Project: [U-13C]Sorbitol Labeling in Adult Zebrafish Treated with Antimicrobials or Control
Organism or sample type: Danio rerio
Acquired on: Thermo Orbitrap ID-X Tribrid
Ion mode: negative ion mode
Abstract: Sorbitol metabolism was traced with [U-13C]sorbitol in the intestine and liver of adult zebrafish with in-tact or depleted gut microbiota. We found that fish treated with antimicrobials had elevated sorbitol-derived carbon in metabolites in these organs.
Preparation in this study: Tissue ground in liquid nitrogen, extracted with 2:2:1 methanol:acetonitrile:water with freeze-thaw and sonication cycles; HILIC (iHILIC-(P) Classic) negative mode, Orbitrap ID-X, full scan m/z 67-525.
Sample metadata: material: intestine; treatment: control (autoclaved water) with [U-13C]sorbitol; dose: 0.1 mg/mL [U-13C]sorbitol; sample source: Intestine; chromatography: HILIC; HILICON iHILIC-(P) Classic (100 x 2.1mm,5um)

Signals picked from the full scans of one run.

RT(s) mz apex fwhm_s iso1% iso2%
657 141.020 1.5e4 20 - -
657 260.089 1.2e4 9 12 -
657 117.018 8.1e3 5 - -
657 87.009 4.3e3 10 - -
657 281.031 2.2e4 6 5 -
657 174.042 7.9e3 4 - -
657 303.013 4.9e3 7 - -
658 142.016 6.1e3 8 - -
658 99.009 5.3e3 4 - -
658 156.992 4.6e3 5 - -
658 222.015 2.5e4 7 - -
658 120.039 6.9e3 5 - -
659 229.013 9.0e4 5 1 1
659 125.900 3.0e4 5 - -
660 131.035 1.4e5 6 2 -
660 89.025 1.1e5 10 1 -
660 117.023 1.2e4 14 - -
660 168.991 9.8e4 5 2 -
660 174.041 7.3e4 4 3 -
660 217.005 8.8e3 8 - -
660 245.125 6.6e3 8 - -
660 87.045 5.3e3 5 - -
660 119.038 5.3e3 5 - -
660 245.128 4.9e3 8 - -
661 73.030 6.3e4 3 - -
661 259.971 4.8e3 4 - -
662 237.989 3.3e4 5 - -
663 176.936 8.4e4 2 - -
663 174.042 7.7e3 5 - -
663 140.917 6.0e3 10 - -
664 266.968 7.6e3 6 - -
664 217.119 6.9e3 11 9 -
664 364.945 4.6e3 6 - -
665 155.003 1.0e4 10 - -
665 194.942 6.0e3 6 - -
666 119.036 9.0e3 5 - -
666 217.121 4.2e3 9 15 -
666 198.920 4.4e3 10 - -
667 216.930 1.4e4 4 - -
667 174.948 8.4e3 18 - -
667 174.947 1.5e4 16 - -
667 412.883 7.0e3 12 - -
668 445.018 2.9e4 8 10 -
668 390.901 2.9e4 7 - -
668 488.878 4.3e3 9 - -
669 216.929 2.3e4 10 - -
669 314.906 1.4e4 10 - -
669 198.918 7.0e3 10 - -
669 272.934 5.2e3 16 - -
669 213.052 5.2e3 10 - -
669 178.973 9.9e4 16 1 -
672 268.050 6.0e3 7 10 -
672 140.013 6.7e3 4 - -
672 130.089 4.4e3 7 - -
673 156.992 8.1e3 13 - -
673 114.937 5.6e3 8 - -
674 68.996 4.8e3 7 - -
674 89.025 8.7e4 3 - -
675 201.052 6.1e4 7 8 3
675 317.039 7.2e3 8 - -
675 255.235 7.1e3 10 - -
675 99.007 4.4e3 6 - -
675 101.025 4.4e3 4 - -
675 103.041 6.8e3 5 - -
677 219.062 2.1e4 7 7 -
677 356.104 6.2e3 10 - -
677 202.057 4.2e3 2 - -
677 182.013 5.4e3 6 - -
678 134.047 4.3e3 18 - -
678 116.072 4.6e3 4 - -
678 159.965 4.6e3 13 - -
679 120.038 8.8e3 5 - -
680 89.025 1.3e5 5 - -
680 246.073 7.9e3 10 14 -
680 333.059 6.0e3 8 11 -
681 156.991 2.4e4 43 - -
681 276.084 1.7e4 12 - -
681 161.045 7.4e3 9 - -
681 228.062 5.5e3 9 - -
681 89.025 1.4e5 5 - -
682 260.975 4.1e3 16 - -
683 127.897 6.4e3 27 - -
683 166.014 4.7e3 9 - -
683 224.023 4.2e3 9 - -
684 217.119 5.0e3 8 - -
684 147.031 4.2e3 9 - -
684 112.988 8.6e3 21 - -
684 132.868 6.3e3 25 - -
685 140.012 4.5e3 8 - -
686 89.025 1.4e5 6 1 -
686 125.900 3.8e4 16 - -
686 68.996 3.8e4 20 - -
686 103.040 3.2e4 23 2 -
686 130.087 3.0e4 48 6 -
686 145.014 5.2e3 11 - -
687 75.009 9.0e3 18 - -
687 73.030 2.8e4 35 - -
687 114.936 2.5e4 13 - -
688 229.012 9.5e4 11 - -
688 146.966 3.5e4 9 - -
